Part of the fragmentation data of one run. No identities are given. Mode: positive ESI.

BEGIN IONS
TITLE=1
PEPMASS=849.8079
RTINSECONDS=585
849.8204 666
577.5320 666
576.5260 666
567.6887 333
564.5121 666
562.8904 333
550.5090 999
483.3727 333
481.8044 333
480.8855 333
442.0900 333
431.1018 333
371.1024 333
327.8497 666
264.7405 333
262.2266 333
261.0695 333
256.2889 333
251.0468 333
248.7164 333
247.1585 333
244.2836 333
243.7984 333
242.2407 333
196.1468 333
195.8005 333
193.2289 333
183.9255 333
END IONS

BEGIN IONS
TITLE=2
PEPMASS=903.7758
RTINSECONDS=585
903.7753 999
886.8749 100
833.1954 100
796.8278 100
686.4494 50
675.5790 50
604.5664 382
603.5509 200
374.2359 50
373.3447 50
372.1156 50
361.7514 50
358.3886 50
329.2584 50
327.6741 50
324.0084 50
323.8263 50
320.3759 50
319.3252 50
306.7220 50
273.0643 50
270.9227 50
246.1256 50
239.8232 50
237.7427 50
229.9546 50
225.8937 50
201.8344 50
END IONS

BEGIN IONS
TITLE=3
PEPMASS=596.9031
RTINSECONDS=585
593.7922 341
578.8804 999
560.8784 512
542.8692 341
538.8426 341
500.9155 853
499.9063 341
456.3514 341
433.4657 341
403.6911 341
386.0039 341
381.2639 341
318.9612 682
300.9433 512
281.3379 171
278.7086 171
276.1968 171
275.9283 171
274.7925 171
271.7376 171
271.1379 171
262.2038 171
262.0605 171
261.8171 171
261.1399 171
259.0999 171
258.3246 171
237.2598 341
END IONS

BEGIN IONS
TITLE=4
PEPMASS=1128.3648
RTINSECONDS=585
1053.0453 666
913.7695 666
913.1578 666
880.4830 666
827.9867 666
820.9813 666
799.5594 666
799.2694 666
743.1981 666
736.1500 666
693.3079 666
588.2095 666
577.1673 666
552.0930 666
487.3699 666
481.6810 666
429.1111 666
355.0892 999
353.1084 666
334.2319 666
281.0739 999
237.8901 666
221.0930 666
212.0165 666
158.8487 666
135.8692 666
126.9882 666
118.1490 666
END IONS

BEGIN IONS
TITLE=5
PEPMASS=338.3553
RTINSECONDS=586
303.8804 500
303.3221 500
282.1135 500
241.1566 428
238.9227 428
232.0069 428
230.9250 428
228.8134 428
225.2812 428
224.7563 428
223.0235 428
219.9969 428
219.8635 428
215.9571 428
198.9989 500
183.0743 500
125.1387 500
121.1031 500
112.1428 500
111.0856 999
107.0641 500
97.1061 500
93.0705 500
85.0926 500
83.0643 500
81.0668 500
71.0892 500
69.0506 500
END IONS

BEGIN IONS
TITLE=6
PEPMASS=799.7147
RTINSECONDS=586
799.7092 999
763.7463 500
746.4610 500
742.9940 500
728.1139 500
716.6801 500
674.8367 500
633.4627 500
608.3206 500
577.7203 500
570.9136 428
562.7596 428
560.3151 428
558.5002 428
558.0984 428
557.9723 428
557.0366 428
553.3807 428
542.0370 428
535.5128 428
522.1430 500
458.3374 500
452.4951 428
449.8622 428
434.0182 500
383.1343 500
382.9500 500
279.0438 500
END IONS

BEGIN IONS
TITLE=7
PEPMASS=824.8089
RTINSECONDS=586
809.1560 333
805.4664 333
799.6893 333
734.1712 666
730.0189 333
699.7605 333
689.6924 333
647.9478 333
605.0701 333
577.6696 333
551.5309 999
537.4855 333
528.8957 333
509.5574 333
494.2843 333
466.8005 333
442.8964 333
437.0597 333
424.1409 333
410.2680 333
385.8459 333
262.8022 333
243.0481 333
238.1044 333
212.9503 333
117.9808 333
60.9311 333
46.0712 333
END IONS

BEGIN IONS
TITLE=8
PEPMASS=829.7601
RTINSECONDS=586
829.7617 999
757.7614 333
733.8400 333
673.8513 333
671.7006 333
569.6048 666
557.1261 333
551.5309 666
531.8279 333
523.9139 333
489.7735 333
487.0775 333
443.2928 333
441.1295 333
414.3630 333
396.8160 333
304.0421 333
282.2268 333
258.8304 333
251.9446 333
224.9944 333
209.8017 333
204.0724 666
186.0144 333
169.1892 333
163.1136 333
84.9617 333
80.8974 333
END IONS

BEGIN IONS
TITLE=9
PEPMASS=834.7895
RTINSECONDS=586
561.5001 500
549.5359 999
537.5083 500
535.4868 999
509.6145 500
504.1124 500
503.0779 500
493.2569 500
485.6735 500
478.7299 500
475.3473 500
475.0317 500
470.5336 500
456.3267 500
455.2736 500
431.7229 500
420.3117 500
402.7225 500
367.7307 500
355.0992 500
322.0781 500
303.8290 500
280.2541 500
278.1829 500
258.8349 500
236.7337 500
152.8624 500
106.1456 500
END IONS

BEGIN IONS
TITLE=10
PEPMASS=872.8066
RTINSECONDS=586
872.8087 999
857.9297 250
853.7444 250
836.7474 500
831.1427 250
818.7668 250
800.7588 250
792.7496 250
769.6262 250
764.6243 250
741.8337 250
599.5516 250
591.2905 214
584.4925 214
582.5608 214
581.9301 214
580.3411 500
579.2988 214
577.7676 214
577.5074 250
575.5368 250
574.5022 214
573.5426 214
573.3710 214
572.9504 214
563.5066 250
542.2759 250
275.1347 250
END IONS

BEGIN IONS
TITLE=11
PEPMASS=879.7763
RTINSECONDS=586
879.7770 999
872.7755 161
851.8278 161
796.9296 161
642.5751 161
575.5267 80
573.4686 80
570.3395 80
564.9821 80
452.8539 80
445.6898 80
438.5093 80
432.2107 80
351.3275 80
351.0352 80
341.7239 80
330.8127 80
323.3227 80
313.3383 80
311.0861 80
310.0978 80
301.7186 80
221.1470 80
208.9598 161
192.8654 80
186.2099 80
184.8049 80
176.9277 80
END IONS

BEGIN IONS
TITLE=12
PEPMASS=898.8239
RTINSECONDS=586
898.8164 999
881.7999 437
879.7729 291
803.0750 291
720.6285 291
695.8624 291
608.9412 291
603.5466 291
601.5353 860
599.5240 728
407.0264 146
400.7788 146
383.0298 146
382.8400 146
378.4530 146
265.2640 146
265.1152 146
262.8273 146
262.0305 146
258.1616 146
249.7366 146
248.0737 146
240.9472 146
237.7987 146
231.1514 146
223.1558 146
217.1297 146
213.8372 146
END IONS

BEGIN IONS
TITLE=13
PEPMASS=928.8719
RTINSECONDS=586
865.6861 999
745.4438 500
743.8408 999
736.7972 500
728.2960 500
717.2860 500
713.8912 500
486.3396 999
485.3391 500
481.7727 500
479.7051 500
430.9727 999
349.4045 500
344.6998 500
339.8586 500
333.7280 500
331.6849 500
330.2379 500
325.8800 500
312.0064 500
259.1945 500
249.1129 500
236.0336 500
229.0877 500
226.8956 500
210.0868 500
191.0080 500
46.0683 999
END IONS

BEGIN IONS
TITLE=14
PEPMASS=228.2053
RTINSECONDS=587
210.1010 368
179.0351 368
130.1286 368
129.0121 184
128.8812 184
127.9432 184
127.0529 184
125.0978 552
124.9784 184
123.0456 184
121.8683 184
119.0963 184
116.1092 368
112.0564 368
111.0886 368
109.1038 920
105.0697 368
95.0865 920
83.0874 736
81.0732 552
79.0599 368
71.0892 368
69.0704 368
67.0554 999
66.0465 368
57.0332 368
55.0553 552
41.0416 368
END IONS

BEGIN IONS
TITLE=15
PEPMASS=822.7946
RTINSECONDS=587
822.7891 647
726.8744 518
608.4072 259
577.5413 721
565.5334 259
563.5166 389
557.3285 259
554.4193 259
551.5243 796
551.1250 259
549.5029 999
535.4901 259
534.2745 259
526.9195 389
523.5087 259
515.6156 259
450.9836 259
422.9204 259
402.7676 259
398.8090 259
386.0558 259
381.2495 259
377.1582 259
361.1790 259
347.3925 259
201.8121 259
148.1317 259
130.1735 259
END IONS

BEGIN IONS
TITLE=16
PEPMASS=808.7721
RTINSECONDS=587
772.7820 666
676.8302 999
652.8856 333
632.8109 666
632.2241 333
625.5912 333
605.6464 666
549.5085 666
537.5203 666
535.4891 666
523.6042 333
521.9911 333
441.1405 333
440.3763 333
341.7545 333
320.3445 333
280.0795 333
279.8185 333
267.2885 333
264.2093 333
242.0059 333
201.1036 333
198.2142 333
180.9428 333
173.8101 333
156.0092 333
155.0768 333
154.0459 333
END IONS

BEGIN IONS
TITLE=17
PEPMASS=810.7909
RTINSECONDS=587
810.7823 666
774.3847 666
756.7776 666
537.5170 999
532.1900 666
520.4158 666
509.4867 666
313.8106 333
304.1788 333
300.1334 333
298.7715 666
297.2600 333
295.7935 333
294.8226 333
282.7814 333
279.7762 333
265.0369 333
262.1847 333
261.1799 333
258.8525 333
253.2306 333
250.0960 333
242.2705 333
233.1767 333
215.1396 333
203.0194 333
186.0006 333
133.8207 666
END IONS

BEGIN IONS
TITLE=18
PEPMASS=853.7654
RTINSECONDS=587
835.7501 999
806.0712 999
799.7355 999
702.8221 999
551.5166 999
547.5500 500
460.6652 500
456.9295 500
456.5240 500
451.8248 500
450.5442 500
444.1209 500
441.7753 500
435.6614 500
435.4854 500
429.1038 500
425.3392 500
357.3027 500
297.1631 500
286.7109 500
284.1514 999
196.2386 500
186.9083 500
185.9469 500
177.1761 500
156.0689 500
154.1488 500
101.9965 999
END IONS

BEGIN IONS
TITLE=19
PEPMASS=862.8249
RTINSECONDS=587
862.8213 999
853.7633 500
575.5425 500
563.5089 500
347.1510 250
342.9948 250
342.0013 250
335.2207 500
335.0303 250
330.8786 250
319.8869 250
316.9278 250
315.2013 250
306.8391 250
304.2352 250
300.0701 250
297.1801 250
295.7862 250
227.7767 250
224.8886 250
222.9790 250
222.2703 250
217.0796 250
209.9316 250
204.1222 250
200.2276 250
192.1806 250
90.0234 500
END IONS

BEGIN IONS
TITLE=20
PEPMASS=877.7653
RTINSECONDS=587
702.6545 333
700.2500 333
660.8096 333
604.5747 666
603.5592 999
589.5375 666
578.5538 999
577.5435 999
571.6179 333
566.0673 333
560.8764 333
559.9150 333
484.9079 333
464.0709 333
327.0907 333
318.7192 333
311.7650 333
301.1983 333
287.3323 333
279.9267 333
277.8168 333
257.0197 333
247.1245 333
238.1451 333
225.0045 333
177.9139 333
173.9417 333
161.0111 333
END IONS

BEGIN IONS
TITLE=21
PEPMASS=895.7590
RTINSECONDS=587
895.7542 999
859.7032 262
594.3210 131
589.6365 131
585.2765 131
500.3132 131
493.2715 131
492.2015 131
483.2320 131
479.9659 131
461.9571 131
437.8289 262
366.9731 131
324.0756 131
323.7721 131
319.7562 131
308.8141 131
306.1797 131
253.1278 131
246.7645 131
239.1873 131
222.0964 131
221.0588 131
210.8612 131
199.7665 131
176.8881 131
173.2177 131
169.1413 131
END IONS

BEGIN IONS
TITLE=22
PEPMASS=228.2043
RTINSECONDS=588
206.8156 500
196.8671 500
194.1084 999
193.1872 999
184.9231 428
184.8141 428
177.0994 428
176.1301 428
173.0809 428
166.0593 428
164.8066 428
164.1397 428
164.0011 428
163.8032 428
160.0140 428
159.1334 428
158.1069 428
155.0295 428
152.0205 428
151.1502 428
150.0516 428
149.0668 999
120.0350 500
109.1153 500
95.0932 999
94.0654 500
81.0717 999
43.9722 500
END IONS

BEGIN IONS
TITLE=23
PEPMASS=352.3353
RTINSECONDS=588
342.0481 500
337.9098 500
335.3185 500
335.1383 500
334.3490 500
334.1306 500
318.3104 500
282.1838 500
255.7618 428
252.7992 428
252.2498 428
252.0244 428
249.0681 428
247.1599 428
246.9544 428
245.7346 428
243.0586 500
239.9421 428
236.9798 428
236.0029 428
197.9670 500
172.1134 500
147.1239 500
139.0653 999
128.0924 500
102.0391 500
95.0850 500
67.0541 500
END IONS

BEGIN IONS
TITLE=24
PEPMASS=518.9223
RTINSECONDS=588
515.4742 333
500.9138 999
495.6653 333
482.8984 999
464.3767 333
457.1699 333
456.9265 333
422.9283 999
405.8697 333
404.9133 333
400.7556 285
398.9458 285
398.8139 285
397.8210 333
396.9161 333
364.3529 333
356.8778 333
340.9340 333
338.7913 333
338.3129 285
337.9641 285
336.0909 285
300.9154 333
296.9402 333
240.9707 333
205.1415 333
93.9741 666
63.9571 333
END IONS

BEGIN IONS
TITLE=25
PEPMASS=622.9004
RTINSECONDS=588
604.8961 999
601.1965 500
586.7972 500
567.9044 500
526.9056 999
526.4541 500
508.8905 500
498.5167 500
473.3232 428
470.4931 428
470.2645 428
468.0393 428
466.3838 428
463.9741 428
463.4626 428
452.3746 500
422.9254 500
403.4497 428
398.9065 428
381.3888 500
365.0857 500
340.3918 500
339.3166 500
235.8389 500
212.1140 500
178.9991 500
167.1077 500
83.9053 999
END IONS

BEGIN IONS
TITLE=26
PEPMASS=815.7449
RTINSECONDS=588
568.0417 999
528.4875 500
512.4506 500
499.4836 500
494.6896 500
480.7144 500
469.1711 500
441.7222 500
440.9575 500
417.1935 500
382.9438 500
380.7030 500
333.8044 500
329.3899 500
326.0088 500
320.7396 500
304.8630 500
283.8387 500
283.0248 500
269.9095 500
262.3304 500
256.2880 500
248.7266 500
214.0588 500
158.1899 500
155.1835 500
155.0715 500
145.0821 500
END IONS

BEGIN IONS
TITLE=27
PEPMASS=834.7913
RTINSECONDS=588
694.7457 666
575.5323 666
563.5289 999
561.5023 666
549.5184 666
537.5138 666
454.8710 333
448.6549 333
447.0727 333
442.7921 333
438.2496 333
436.3158 333
400.3112 333
399.8558 333
393.1480 333
374.1775 333
288.8542 333
282.0516 333
269.8218 333
258.9724 333
255.1958 333
247.1621 333
242.9381 333
240.7700 333
238.2015 333
237.2330 333
165.0557 666
155.9215 333
END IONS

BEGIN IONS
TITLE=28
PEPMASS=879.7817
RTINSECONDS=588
859.2542 999
858.8711 999
599.1307 500
580.5737 999
577.5503 999
572.2733 500
566.4284 500
565.5658 500
562.3885 500
552.9334 500
545.9267 500
492.4416 999
452.0728 500
392.7496 500
356.8911 500
353.7095 500
297.1655 500
294.2293 500
285.9974 500
284.9052 500
239.8485 500
235.1207 500
195.1141 500
183.2109 500
182.9009 500
175.2248 500
54.0638 999
46.0654 999
END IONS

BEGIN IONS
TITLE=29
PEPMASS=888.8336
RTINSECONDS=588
888.8359 999
879.7712 999
787.4744 999
601.5239 500
587.4988 500
567.7269 500
478.3631 500
475.8276 500
465.2463 500
462.8758 500
417.7879 500
415.0605 500
412.8331 500
385.1940 999
303.8749 500
298.7448 500
296.2577 500
251.7880 999
198.8360 500
198.2301 500
197.2262 500
192.1183 999
188.1959 500
181.0412 500
159.0289 500
158.1440 500
151.0690 500
146.9944 500
END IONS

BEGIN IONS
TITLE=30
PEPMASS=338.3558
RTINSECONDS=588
183.0892 253
175.1245 253
163.1510 253
161.1396 253
156.1357 253
149.1389 379
142.1316 253
139.1251 253
135.1229 379
128.1131 505
125.0992 379
123.1218 253
121.1076 379
111.1195 379
109.1110 253
107.0916 253
100.0782 253
97.1046 782
95.0877 379
86.0650 253
85.1042 716
83.0886 999
81.0705 379
72.0832 253
71.0868 379
69.0703 945
57.0724 379
55.0563 379
END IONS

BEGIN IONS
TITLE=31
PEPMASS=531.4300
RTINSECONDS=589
390.8888 500
319.7413 250
306.9722 250
305.1602 250
291.2143 250
284.9670 250
271.9500 250
270.7600 250
270.1291 250
264.0930 250
248.0955 250
230.0563 250
220.0050 250
216.1861 250
212.8106 250
205.1074 250
197.7754 250
167.8808 250
166.1699 250
165.8530 250
133.9329 250
132.1628 250
129.8881 250
111.1210 500
105.0047 999
83.0898 500
73.0325 500
45.9844 500
END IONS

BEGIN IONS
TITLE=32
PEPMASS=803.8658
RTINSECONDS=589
803.8707 999
727.2220 999
714.8632 999
626.8083 500
586.8725 500
568.2196 500
558.2737 500
553.5883 500
548.8040 500
540.2219 500
462.2534 500
448.0898 500
446.0424 500
382.8588 500
382.1689 500
377.3870 500
376.0177 500
356.7134 500
355.6631 500
353.2447 500
343.0913 500
322.2365 500
255.1937 500
251.9331 500
185.9681 500
185.1698 500
182.8383 500
147.9485 999
END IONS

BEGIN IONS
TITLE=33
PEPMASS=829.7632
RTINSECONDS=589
829.7524 999
807.5007 325
532.3492 163
442.9165 163
434.0264 163
384.9818 163
384.1798 325
306.7851 163
302.0405 163
301.0619 163
300.8595 163
297.0712 163
296.3643 163
296.1998 163
293.7018 163
290.6869 163
244.2302 163
240.8879 163
212.2656 163
206.0363 163
198.8163 163
194.9003 163
188.8617 163
184.7894 163
179.1496 163
171.0072 163
158.8429 163
150.9793 163
END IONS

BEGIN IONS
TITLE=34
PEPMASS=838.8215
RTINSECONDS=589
838.8209 999
593.5679 666
565.5327 999
551.5202 666
393.7057 333
391.1194 666
362.6678 333
316.2503 333
305.3517 333
302.9644 333
290.3300 333
286.0808 333
274.1352 333
270.1083 333
262.7973 333
258.1273 333
255.1016 333
252.2120 333
251.0884 333
250.1451 333
248.9396 333
244.1072 333
241.1388 333
239.9117 333
239.7398 333
237.0383 333
204.1565 333
194.9984 666
END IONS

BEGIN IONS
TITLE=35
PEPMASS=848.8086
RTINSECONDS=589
744.1119 400
577.5405 799
575.5360 799
551.5334 400
549.5121 999
515.1331 400
444.0471 400
369.1249 200
368.4178 200
365.3007 200
365.0778 200
362.7962 200
360.0043 200
355.1305 200
350.0664 200
345.9425 200
344.0343 200
326.2019 200
318.0799 200
312.1499 200
307.8889 200
290.7923 200
256.9253 200
223.0862 200
214.1432 200
211.9831 200
134.1070 400
46.0664 400
END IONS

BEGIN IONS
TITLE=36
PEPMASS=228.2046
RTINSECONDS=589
214.1309 202
168.8747 202
135.9573 106
134.8747 106
133.1031 202
132.0368 106
123.0984 106
121.1045 202
119.0931 106
117.0772 106
114.8465 106
113.8756 106
112.0563 106
110.1380 106
109.1036 307
108.0449 106
107.0931 106
106.0905 106
105.1272 106
95.0877 999
87.0443 202
83.0873 202
81.0718 403
80.0576 202
69.0727 403
67.0553 855
56.0598 202
55.0563 307
END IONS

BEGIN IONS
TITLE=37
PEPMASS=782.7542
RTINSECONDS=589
675.7963 396
663.4824 603
626.8330 396
621.8921 396
551.4806 396
537.5076 999
523.4823 792
509.4933 396
438.1469 207
435.3801 207
431.4566 207
430.0187 207
425.7337 207
424.3893 207
423.4633 207
422.9083 207
421.0664 207
417.2884 207
411.2501 207
411.1047 207
401.8932 207
395.3443 207
393.3015 207
392.1541 207
391.6811 207
382.2375 396
369.2086 396
55.9220 396
END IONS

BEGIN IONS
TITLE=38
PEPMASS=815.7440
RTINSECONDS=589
815.7324 999
779.8032 152
735.8124 152
731.1498 152
710.5560 152
704.1122 152
624.7447 152
612.8516 152
523.5112 152
344.4280 80
343.8076 80
341.6897 80
330.9529 80
328.1873 80
327.8538 80
326.6843 80
321.2081 80
320.1234 152
311.7801 80
308.9774 152
307.9678 80
299.8731 80
292.0518 80
289.3514 80
287.7948 80
284.8840 80
242.9952 152
229.1087 80
END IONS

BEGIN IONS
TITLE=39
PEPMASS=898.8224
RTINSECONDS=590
898.8248 999
881.7833 170
863.7809 72
603.5604 189
601.5457 418
599.5310 431
551.5375 118
495.2127 46
493.8657 46
469.3638 46
467.3868 91
465.3928 46
452.1006 46
445.3873 46
441.7260 46
383.1729 46
375.0351 46
373.4283 46
343.6830 46
340.7711 46
339.2992 46
337.2830 46
242.1966 46
203.9319 46
189.2059 46
173.1755 46
173.0350 46
108.9570 46
END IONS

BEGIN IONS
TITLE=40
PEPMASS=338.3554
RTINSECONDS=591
338.3549 181
321.3219 250
163.1513 144
149.1357 181
135.1214 387
128.1054 144
125.0978 226
121.1046 233
114.0948 455
113.1003 110
111.1212 445
109.1052 660
107.0874 209
101.0663 110
100.0770 243
97.1048 800
95.0879 612
93.0745 181
85.1017 294
83.0887 999
81.0706 465
79.0574 144
71.0869 701
69.0704 777
67.0565 253
57.0714 534
55.0563 359
43.0545 144
END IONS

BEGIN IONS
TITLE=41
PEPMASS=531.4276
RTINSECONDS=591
531.4294 130
492.8730 85
347.3611 85
345.2219 215
339.0610 85
291.9610 85
273.1940 171
228.2122 45
223.9900 45
182.0565 45
177.0287 45
169.2038 85
166.0958 45
165.1680 45
125.1387 85
123.0113 130
113.1526 85
105.0020 999
99.1162 85
97.1061 85
88.9799 85
83.0887 85
81.0719 85
73.0326 171
71.0881 215
69.0716 85
57.0735 85
43.0536 85
END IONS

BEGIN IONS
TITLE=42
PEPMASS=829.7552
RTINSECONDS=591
829.7657 999
812.5056 124
811.7206 124
804.6011 124
798.7081 124
733.8666 248
717.5533 124
690.6709 124
670.5101 124
664.4973 124
662.4810 124
418.9213 65
418.0616 65
405.4204 124
390.9005 124
289.7966 124
286.8923 65
285.9814 65
267.3096 65
259.8171 65
256.7950 65
252.2682 124
208.1257 65
202.2256 65
197.1733 124
166.0958 124
121.0397 124
105.0020 124
END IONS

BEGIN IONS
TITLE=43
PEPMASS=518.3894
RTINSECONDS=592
500.9054 848
499.9088 166
483.3813 212
482.9056 454
481.8962 166
422.9291 741
404.9254 166
381.3210 999
353.3404 106
340.8698 106
339.8690 106
333.2045 106
300.9380 272
283.3187 106
265.2526 166
253.8936 106
240.9690 166
231.1643 106
227.1350 106
226.9232 106
211.1249 106
181.9617 106
165.1337 106
162.0349 106
159.0700 620
151.9325 106
151.0987 106
146.1423 106
END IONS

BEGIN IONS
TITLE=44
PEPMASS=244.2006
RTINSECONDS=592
124.0594 350
123.0846 350
121.1031 549
120.0861 350
119.9675 350
114.0558 350
112.0520 699
110.9080 350
109.1053 549
107.0874 699
105.9271 350
103.0911 350
101.9499 350
99.8521 350
97.1020 699
95.0865 899
94.0192 350
93.0732 549
91.0586 549
90.8629 350
87.0588 350
84.0458 699
83.0861 999
81.0732 699
69.0739 699
67.0542 549
57.0724 549
55.0542 899
END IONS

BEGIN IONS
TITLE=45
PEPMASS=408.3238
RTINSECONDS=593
408.3261 400
395.7670 400
356.1249 400
355.1496 400
292.2565 400
277.2882 400
258.3197 400
254.1131 400
253.1216 599
250.1832 400
242.3038 400
225.1378 400
208.1034 400
195.1302 200
194.8496 200
194.0853 200
191.9629 200
190.0943 200
180.1143 400
164.1095 400
149.0259 999
148.8595 400
133.0904 599
128.0720 400
94.0288 400
81.0226 799
78.9849 400
57.0703 400
END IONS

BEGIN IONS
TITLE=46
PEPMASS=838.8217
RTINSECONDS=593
667.9689 311
657.0375 311
638.4493 311
626.6123 311
579.5425 311
567.0787 311
565.5302 999
552.5348 466
551.5309 621
548.0380 311
537.5019 466
512.8685 311
476.3468 311
405.6752 311
381.1783 311
353.1000 311
352.0181 311
326.3394 311
279.3022 466
241.1392 311
239.2486 311
237.1837 311
223.7566 311
155.0753 311
137.0050 311
106.9726 311
99.0337 311
48.0387 311
END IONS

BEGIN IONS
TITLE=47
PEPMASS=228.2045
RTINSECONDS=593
225.2812 179
172.1064 179
166.0415 179
157.8581 179
157.0892 179
152.9180 179
136.0854 179
133.1033 359
119.0948 179
118.0450 179
117.0272 179
109.1053 538
106.0689 179
103.1082 359
99.0603 179
97.0840 179
95.0879 717
91.0599 179
85.0706 179
83.0912 179
81.0744 999
79.0524 179
69.0728 538
67.0565 717
61.0102 179
57.0374 179
55.0574 179
41.9077 179
END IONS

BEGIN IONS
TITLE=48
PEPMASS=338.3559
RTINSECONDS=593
338.3602 273
303.3148 273
149.1391 317
139.1137 164
135.1165 328
128.1133 219
125.1010 476
121.1047 273
114.0949 273
111.0797 323
109.1038 367
107.0903 273
101.0621 219
100.0798 570
97.1034 861
95.0851 349
93.0705 219
86.0612 164
85.1017 273
83.0861 999
81.0706 609
71.0857 570
69.0704 903
67.0531 164
57.0714 510
55.0553 294
43.0545 219
41.0407 164
END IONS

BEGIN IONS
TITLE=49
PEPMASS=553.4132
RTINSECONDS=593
438.1799 200
430.1184 200
421.2689 200
410.3990 200
390.9561 200
359.0243 200
356.0931 200
343.8420 200
336.3133 200
335.7800 200
326.0882 200
313.1867 999
296.1664 200
283.2004 200
255.2367 200
226.2441 200
226.1300 200
177.1634 200
172.0972 400
150.0898 200
135.1182 400
133.8811 200
122.9303 200
97.0715 200
83.0874 200
77.0078 200
69.0704 200
65.9540 200
END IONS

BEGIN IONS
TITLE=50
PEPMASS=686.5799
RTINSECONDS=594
686.5774 500
606.8034 500
592.4976 500
523.4927 500
431.1012 999
430.0951 500
357.0830 500
356.0798 500
341.0333 500
285.2499 250
283.0491 250
268.1812 250
263.2148 250
262.9231 250
262.2035 500
255.9220 500
252.1834 500
244.7448 250
221.0969 250
214.0983 250
210.9963 250
204.8139 250
204.1267 250
203.7895 250
192.2278 250
185.8055 250
183.9100 250
72.0308 500
END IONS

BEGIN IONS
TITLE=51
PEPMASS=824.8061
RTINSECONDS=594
728.8613 134
717.8282 134
659.4316 134
621.9176 134
579.5662 201
568.7566 134
565.5503 134
551.5211 999
537.4986 134
523.4960 134
441.7556 67
430.8970 67
428.8427 67
422.9205 67
422.2589 67
306.1484 134
259.9486 67
241.2069 67
233.7548 67
218.9830 67
213.8640 67
212.0285 67
204.1146 67
203.2461 67
190.0362 67
175.1731 67
174.1961 67
72.8934 134
END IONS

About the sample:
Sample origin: Homo sapiens
Acquired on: ABI Sciex 6600 TripleTOF
This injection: material: breast cancer cells; strain: MCF-7; genotype: YEATS9 knockdown; chromatography: Reversed phase; ACQUITY UPLC BEH Amide (100 x 2.1mm,1.7um); sample source: MCF-7 cell
Data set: Untargeted metabolomic profile in control and YEATS4 knockdown MCF-7 cells
Accession: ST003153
